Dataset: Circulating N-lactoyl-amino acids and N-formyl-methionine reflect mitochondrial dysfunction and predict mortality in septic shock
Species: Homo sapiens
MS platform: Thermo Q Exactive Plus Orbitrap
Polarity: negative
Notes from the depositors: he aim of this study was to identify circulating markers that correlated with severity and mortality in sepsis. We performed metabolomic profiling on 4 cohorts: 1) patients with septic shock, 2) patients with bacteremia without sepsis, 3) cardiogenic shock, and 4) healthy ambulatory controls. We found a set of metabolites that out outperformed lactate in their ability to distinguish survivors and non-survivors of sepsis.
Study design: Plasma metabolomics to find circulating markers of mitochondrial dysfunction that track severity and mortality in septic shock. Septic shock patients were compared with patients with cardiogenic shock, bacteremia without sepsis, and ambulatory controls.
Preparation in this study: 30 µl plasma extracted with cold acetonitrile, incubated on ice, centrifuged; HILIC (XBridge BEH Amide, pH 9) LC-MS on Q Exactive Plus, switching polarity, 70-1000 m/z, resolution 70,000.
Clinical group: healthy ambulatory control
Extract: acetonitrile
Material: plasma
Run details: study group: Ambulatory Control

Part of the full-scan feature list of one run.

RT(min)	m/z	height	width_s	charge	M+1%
5.35	157.062	3.9e5	6	-	-
5.35	135.035	3.7e5	11	-	-
5.35	223.020	2.9e5	4	-	-
5.35	111.009	1.8e5	7	-	-
5.35	134.977	1.5e5	5	-	-
5.35	135.037	1.2e5	11	-	-
5.35	106.041	6.3e4	15	-	-
5.37	372.130	8.4e5	6	-	-
5.37	335.129	7.3e5	4	-	-
5.37	366.109	5.2e5	5	-	-
5.37	378.151	3.7e5	4	-	-
5.37	365.139	3.3e5	6	-	-
5.37	394.135	2.4e5	7	-	-
5.37	371.160	1.9e5	5	-	-
5.37	264.998	1.6e5	5	-	-
5.37	146.082	1.1e5	5	-	-
5.37	330.113	8.3e4	5	-	-
5.37	172.958	5.7e4	6	-	-
5.37	98.949	5.2e4	8	-	-
5.37	145.051	4.3e4	6	-	-
5.37	281.249	3.1e4	6	-	-
5.39	236.861	3.4e5	4	-	-
5.39	264.072	1.2e5	6	-	-
5.39	141.067	7.4e4	5	-	-
5.39	95.986	6.1e4	7	-	-
5.41	85.005	5.1e5	48	-	-
5.43	191.056	3.3e5	5	-	-
5.43	200.033	3.1e5	6	-	-
5.43	435.031	2.0e5	6	-	-
5.43	441.052	1.9e5	9	-	-
5.43	277.033	1.5e5	6	-	-
5.43	217.012	1.1e5	14	-	-
5.43	221.025	1.0e5	6	-	-
5.43	118.051	9.2e4	7	-	-
5.43	147.947	7.6e4	5	-	-
5.43	490.915	6.5e4	5	-	-
5.43	84.029	4.8e4	14	-	-
5.45	187.001	4.4e5	8	-	-
5.45	394.878	3.6e5	16	-	-
5.45	132.946	3.2e5	15	-	-
5.45	190.011	3.1e5	13	-	-
5.45	143.970	2.4e5	14	-	-
5.45	240.952	1.6e5	13	-	-
5.45	201.017	1.6e5	12	-	-
5.45	283.053	1.5e5	5	-	-
5.45	168.991	1.3e5	5	-	-
5.45	214.049	1.3e5	13	-	-
5.45	233.007	1.1e5	7	-	-
5.45	393.883	1.1e5	15	-	-
5.45	338.969	1.1e5	12	-	-
5.45	294.960	1.0e5	15	-	-
5.45	181.986	8.7e4	14	-	-
5.45	122.960	8.1e4	15	-	-
5.45	205.052	6.8e4	7	-	-
5.47	452.902	8.3e5	13	1	11
5.47	336.971	7.6e5	8	-	-
5.47	490.857	7.4e5	15	1	12
5.47	744.853	6.5e5	6	1	18
5.47	434.948	5.1e5	7	-	-
5.47	454.918	5.0e5	7	-	-
5.47	784.788	5.0e5	7	1	31
5.47	238.994	4.9e5	9	-	-
5.47	354.925	4.4e5	13	-	-
5.47	604.866	3.8e5	9	-	-
5.47	338.929	3.5e5	12	-	-
5.47	237.953	3.3e5	12	-	-
5.47	882.766	2.6e5	6	-	-
5.47	552.896	2.5e5	7	-	-
5.47	337.928	2.3e5	12	-	-
5.47	650.851	2.3e5	10	-	-
5.47	532.925	2.2e5	8	-	-
5.47	436.906	1.9e5	10	-	-
5.47	230.043	1.7e5	9	-	-
5.47	842.830	1.6e5	7	-	-
5.47	531.883	1.6e5	6	-	-
5.47	650.877	1.6e5	8	-	-
5.47	606.864	1.5e5	13	-	-
5.47	534.884	1.3e5	10	-	-
5.47	435.905	1.2e5	7	-	-
5.47	258.945	1.1e5	12	-	-
5.47	141.955	9.2e4	15	-	-
5.47	492.837	8.3e4	6	-	-
5.47	592.832	7.5e4	6	-	-
5.49	588.834	7.9e5	13	1	16
5.49	550.878	6.2e5	13	1	17
5.49	356.940	4.7e5	10	-	-
5.49	433.907	4.7e5	8	-	-
5.49	256.947	4.1e5	16	-	-
5.49	648.853	3.8e5	13	-	-
5.49	116.978	3.1e5	19	-	-
5.49	293.919	1.5e5	17	-	-
5.49	884.762	1.4e5	9	-	-
5.49	391.896	1.2e5	12	-	-
5.49	980.741	1.1e5	7	-	-
5.49	510.885	1.1e5	9	-	-
5.49	340.927	1.1e5	10	-	-
5.49	285.086	9.3e4	5	-	-
5.49	644.800	9.2e4	17	-	-
5.49	314.931	9.0e4	13	-	-
5.49	630.902	7.1e4	5	-	-
5.49	438.904	6.7e4	10	-	-
5.49	137.993	6.3e4	13	-	-
5.51	228.028	6.4e5	6	-	-
5.51	97.977	5.5e5	13	-	-
5.51	238.026	3.3e5	3	-	-
5.51	680.912	2.0e5	5	-	-
5.51	235.016	1.8e5	5	-	-
5.51	187.109	1.6e5	8	-	-
5.51	113.001	8.7e4	14	-	-
5.51	143.071	6.6e4	27	-	-
5.53	577.926	7.5e5	6	-	-
5.53	440.948	7.0e5	6	-	-
5.53	339.961	6.3e5	6	-	-
5.53	609.962	5.4e5	5	-	-
5.53	170.043	5.3e5	7	-	-
5.53	170.033	5.0e5	5	-	-
5.53	147.017	4.6e5	6	-	-
5.53	437.938	4.6e5	6	-	-
5.53	612.972	4.6e5	3	-	-
5.53	410.998	4.5e5	5	-	-
5.53	169.002	4.5e5	6	-	-
5.53	93.055	4.5e5	6	-	-
5.53	678.912	4.4e5	6	-	-
5.53	92.048	4.3e5	6	-	-
5.53	326.940	3.5e5	6	-	-
5.53	268.104	3.4e5	9	-	-
5.53	579.925	3.2e5	6	-	-
5.53	538.925	3.1e5	5	-	-
5.53	313.021	3.0e5	3	-	-
5.53	187.997	2.9e5	6	-	-
5.53	260.065	2.9e5	6	-	-
5.53	675.902	2.8e5	5	-	-
5.53	274.124	2.8e5	9	-	-
5.53	344.969	2.4e5	5	-	-
5.53	484.938	2.3e5	5	-	-
5.53	172.002	2.3e5	9	-	-
5.53	144.007	2.3e5	5	-	-
5.53	190.024	2.2e5	3	-	-
5.53	516.993	2.2e5	3	-	-
5.53	718.848	2.2e5	6	-	-
5.53	535.915	2.2e5	3	-	-
5.53	522.893	1.9e5	3	-	-
5.53	187.014	1.8e5	5	-	-
5.53	119.045	1.7e5	5	-	-
5.53	582.914	1.7e5	6	-	-
5.53	715.838	1.7e5	6	-	-
5.53	241.984	1.6e5	5	-	-
5.53	677.903	1.6e5	5	-	-
5.53	620.870	1.6e5	6	-	-
5.53	89.038	1.6e5	6	-	-
5.53	776.889	1.5e5	6	-	-
5.53	412.908	1.4e5	12	-	-
5.53	481.928	1.3e5	5	-	-
5.53	386.961	1.3e5	5	-	-
5.53	720.848	1.3e5	5	-	-
5.53	288.984	1.3e5	5	-	-
5.53	158.069	1.2e5	13	-	-
5.53	171.006	1.2e5	14	-	-
5.53	813.815	1.0e5	5	-	-
5.53	509.890	9.2e4	9	-	-
5.53	132.929	4.7e4	9	-	-
5.55	191.007	5.4e5	6	-	-
5.55	271.114	5.0e5	9	-	-
5.55	277.134	4.9e5	9	-	-
5.55	175.012	4.1e5	6	-	-
5.55	244.994	3.9e5	5	-	-
5.55	219.038	2.5e5	8	-	-
5.55	424.917	2.1e5	6	-	-
5.55	323.930	2.0e5	6	-	-
5.55	442.946	1.6e5	5	-	-
5.55	222.048	1.5e5	6	-	-
5.55	611.961	1.3e5	5	-	-
5.55	155.924	1.3e5	12	-	-
5.55	341.959	1.1e5	5	-	-
5.55	369.007	1.0e5	5	-	-
5.55	97.965	1.0e5	17	-	-
5.55	130.931	6.3e4	16	-	-
5.57	260.076	7.8e5	5	-	-
5.57	263.095	5.1e5	5	-	-
5.57	156.970	4.8e5	6	-	-
5.57	257.066	4.1e5	5	-	-
5.57	260.084	3.4e5	5	-	-
5.57	168.078	2.8e5	12	-	-
5.57	156.923	2.7e5	12	-	-
5.57	214.955	2.5e5	15	-	-
5.57	423.994	2.2e5	5	-	-
5.57	258.964	1.3e5	13	-	-
5.57	134.944	1.1e5	15	-	-
5.57	199.038	9.4e4	5	-	-
5.57	113.036	7.4e4	31	-	-
5.57	337.975	7.3e4	10	-	-
5.59	350.870	2.4e5	9	-	-
5.59	290.020	2.4e5	5	-	-
5.59	157.123	1.4e5	121	-	-
5.59	266.055	1.1e5	6	-	-
5.59	288.996	5.7e4	13	-	-
5.61	150.023	6.0e5	8	-	-
5.61	248.000	3.3e5	5	-	-
5.61	238.093	2.8e5	8	-	-
5.61	201.124	2.7e5	5	-	-
5.61	244.113	2.4e5	7	-	-
5.61	221.031	2.2e5	5	-	-
5.61	394.859	1.9e5	9	-	-
5.61	265.075	1.9e5	8	-	-
5.61	214.023	1.8e5	7	-	-
5.61	448.847	1.4e5	10	-	-
5.61	267.091	1.3e5	9	-	-
5.61	234.976	7.9e4	7	-	-
5.61	213.961	5.8e4	6	-	-
5.63	105.019	7.9e5	5	-	-
5.63	286.060	6.9e5	6	1	13
5.63	292.080	5.4e5	5	-	-
5.63	271.070	4.7e5	3	-	-
5.63	116.047	2.1e5	5	-	-
5.63	384.037	2.1e5	5	-	-
5.63	112.052	2.1e5	25	-	-
5.63	196.926	2.1e5	9	-	-
5.63	390.058	1.7e5	5	-	-
5.63	214.960	1.6e5	8	-	-
5.63	296.882	1.5e5	9	-	-
5.63	154.062	1.2e5	8	-	-
5.63	215.015	1.2e5	6	-	-
5.63	130.023	8.1e4	6	-	-
5.63	166.018	7.6e4	6	-	-
5.63	134.047	5.9e4	7	-	-
5.63	242.985	5.0e4	6	-	-
5.65	327.153	7.3e5	6	-	-
5.65	147.030	5.8e5	8	-	-
5.65	94.981	5.3e5	5	-	-
5.65	252.893	4.6e5	9	-	-
5.65	116.960	4.2e5	8	-	-
5.65	256.086	3.1e5	4	-	-
5.65	314.005	1.9e5	6	-	-
5.65	203.104	1.7e5	5	-	-
5.65	155.046	1.6e5	7	-	-
5.65	411.982	1.6e5	5	-	-
5.65	177.040	1.2e5	9	-	-
5.65	254.891	1.0e5	8	-	-
5.65	193.035	1.0e5	5	-	-
5.65	143.108	7.9e4	5	-	-
5.65	84.009	5.8e4	8	-	-
5.65	114.936	5.5e4	7	-	-
5.67	199.001	6.0e5	6	-	-
5.67	197.033	3.8e5	5	-	-
5.67	212.160	3.6e5	6	-	-
5.67	253.984	3.4e5	5	-	-
5.67	318.096	3.0e5	5	-	-
5.67	119.048	2.4e5	6	-	-
5.67	288.213	2.3e5	5	-	-
5.67	351.961	2.0e5	5	-	-
5.67	163.025	1.9e5	7	-	-
5.67	334.838	1.6e5	7	-	-
5.67	72.993	1.5e5	8	-	-
5.67	139.026	8.9e4	6	-	-
5.67	102.020	7.8e4	8	-	-
5.67	309.950	6.2e4	5	-	-
5.67	336.836	6.1e4	5	-	-
5.67	77.016	6.0e4	8	-	-
5.67	129.092	5.1e4	5	-	-
5.67	134.036	4.7e4	7	-	-
5.68	236.861	4.4e5	6	-	-
5.68	117.019	3.8e5	5	-	-
5.68	160.949	3.2e5	7	-	-
5.68	91.030	2.2e5	6	-	-
5.68	238.859	1.1e5	6	-	-
5.68	432.815	1.0e5	6	-	-
5.68	102.028	8.5e4	7	-	-
5.68	76.970	7.2e4	6	-	-
5.68	138.020	6.2e4	6	-	-
5.68	256.236	5.3e4	6	-	-
5.70	278.929	2.7e5	6	-	-
5.70	111.009	1.2e5	6	-	-
5.72	196.983	7.3e5	5	-	-
5.72	132.067	6.6e5	5	-	-
5.72	336.971	5.0e5	3	-	-
5.74	364.060	6.7e5	7	-	-
5.74	446.063	6.2e5	5	-	-
5.74	524.996	4.4e5	5	-	-
5.74	196.020	4.0e5	3	-	-
5.74	419.063	2.8e5	6	-	-
5.74	114.018	2.1e5	8	-	-
5.76	141.029	7.6e5	20	-	-
5.76	648.046	7.1e5	3	-	-
5.76	70.340	5.6e5	5	-	-
5.76	334.049	5.2e5	5	-	-
5.76	590.967	5.1e5	9	-	-
5.76	672.971	4.9e5	8	-	-
5.76	106.986	4.3e5	33	-	-
5.76	754.973	3.9e5	14	-	-
5.76	730.050	3.8e5	3	-	-
5.76	360.027	3.8e5	5	-	-
5.76	664.984	3.5e5	6	-	-
5.76	337.060	3.4e5	7	-	-
5.76	97.027	3.1e5	6	-	-
5.76	280.030	2.8e5	5	-	-
5.76	416.052	2.4e5	6	-	-
5.78	452.014	8.1e5	18	-	-
5.78	717.044	6.7e5	11	-	-
5.78	305.000	4.6e5	30	-	-
5.78	534.017	4.3e5	16	-	-
5.78	850.022	4.2e5	16	-	-
5.78	836.976	2.8e5	10	-	-
5.80	780.000	7.9e5	14	-	-
5.80	141.934	4.5e5	21	-	-
5.80	686.018	4.3e5	9	-	-
5.80	308.031	3.8e5	21	-	-
5.80	174.037	2.7e5	33	-	-
5.80	756.040	2.6e5	17	-	-
5.80	117.259	1.4e5	10	-	-
5.80	374.015	1.3e5	11	-	-
5.82	140.107	4.7e5	7	-	-
5.82	645.016	3.4e5	8	-	-
5.82	636.043	2.1e5	13	-	-
5.82	362.982	2.1e5	6	-	-
5.84	768.020	5.3e5	8	-	-
5.84	822.006	5.1e5	13	-	-
5.84	135.030	4.8e5	7	-	-
5.84	97.027	4.0e5	7	-	-
5.84	821.505	2.8e5	7	-	-
5.84	280.978	1.7e5	10	-	-
5.84	70.451	1.1e5	15	-	-
5.86	798.045	8.0e5	16	1	34
5.86	116.972	7.2e5	33	-	-
5.86	70.340	6.9e5	15	-	-
5.86	117.019	6.1e5	5	-	-
5.86	862.002	4.8e5	14	-	-
5.86	223.035	4.5e5	33	-	-
5.86	809.022	4.4e5	14	-	-
5.86	305.202	4.3e5	10	-	-
5.86	228.996	3.7e5	7	-	-
5.86	920.045	3.4e5	17	-	-
5.86	79.451	3.4e5	14	-	-
5.86	914.985	3.3e5	9	-	-
5.86	387.060	3.3e5	18	-	-
5.86	873.984	3.3e5	16	-	-
5.86	304.842	2.6e5	21	-	-
5.86	73.002	2.4e5	8	-	-
5.86	222.907	2.2e5	20	-	-
5.86	118.969	2.2e5	11	-	-
5.86	226.027	2.2e5	16	-	-
5.86	850.525	1.8e5	7	-	-
5.86	222.982	1.7e5	32	-	-
5.88	127.997	7.1e5	33	-	-
5.88	140.989	3.2e5	21	-	-
5.88	592.029	2.8e5	30	-	-
5.88	879.546	2.5e5	14	-	-
5.88	768.522	2.4e5	11	-	-
5.88	185.043	2.1e5	15	-	-
5.88	838.544	1.7e5	11	-	-
5.90	128.035	7.9e5	6	-	-
5.90	210.050	7.4e5	6	-	-
5.90	495.056	6.7e5	6	-	-
5.90	661.042	4.5e5	5	-	-
5.90	144.025	3.7e5	31	-	-
5.90	472.037	3.4e5	13	-	-
5.90	825.048	2.8e5	5	-	-
5.90	579.038	2.1e5	5	-	-
5.90	701.023	1.6e5	11	-	-
5.92	961.047	7.4e5	16	1	28
5.92	801.086	7.3e5	6	-	-
5.92	743.045	4.1e5	5	-	-
5.92	838.043	3.5e5	17	-	-
5.92	891.025	2.7e5	9	-	-
5.92	126.006	2.6e5	16	-	-
5.92	141.129	2.1e5	23	-	-
5.92	272.013	1.4e5	7	-	-
5.93	258.047	4.9e5	8	-	-
5.93	340.050	3.5e5	13	-	-
5.93	222.911	2.6e5	14	-	-
5.93	482.075	2.0e5	9	-	-
5.93	71.157	1.1e5	14	-	-
5.95	124.006	2.5e5	8	-	-
5.97	514.051	6.8e5	6	-	-
5.97	400.071	4.3e5	7	-	-
5.97	596.054	4.2e5	6	-	-
5.97	599.064	3.9e5	7	-	-
5.97	211.030	3.6e5	6	-	-
5.97	208.020	3.3e5	6	-	-
5.97	375.036	2.6e5	5	-	-
5.97	126.017	2.5e5	6	-	-
5.97	293.034	2.4e5	6	-	-
5.97	142.015	2.3e5	9	-	-
5.97	172.033	2.3e5	7	-	-
5.99	295.052	7.7e5	8	-	-
5.99	459.059	3.3e5	7	-	-
5.99	234.070	2.8e5	6	-	-
5.99	541.061	2.6e5	7	-	-
5.99	372.027	2.5e5	6	-	-
5.99	304.995	2.2e5	8	-	-
5.99	140.972	2.2e5	22	-	-
5.99	676.993	1.7e5	10	-	-
5.99	114.020	1.6e5	8	-	-
5.99	239.077	1.6e5	10	-	-
6.01	377.055	5.9e5	6	-	-
6.01	113.036	2.8e5	6	-	-
6.01	98.025	1.7e5	14	-	-
6.01	494.995	1.4e5	6	-	-
6.01	87.045	1.2e5	6	-	-
6.01	71.014	1.2e5	11	-	-
6.03	97.027	3.2e5	8	-	-
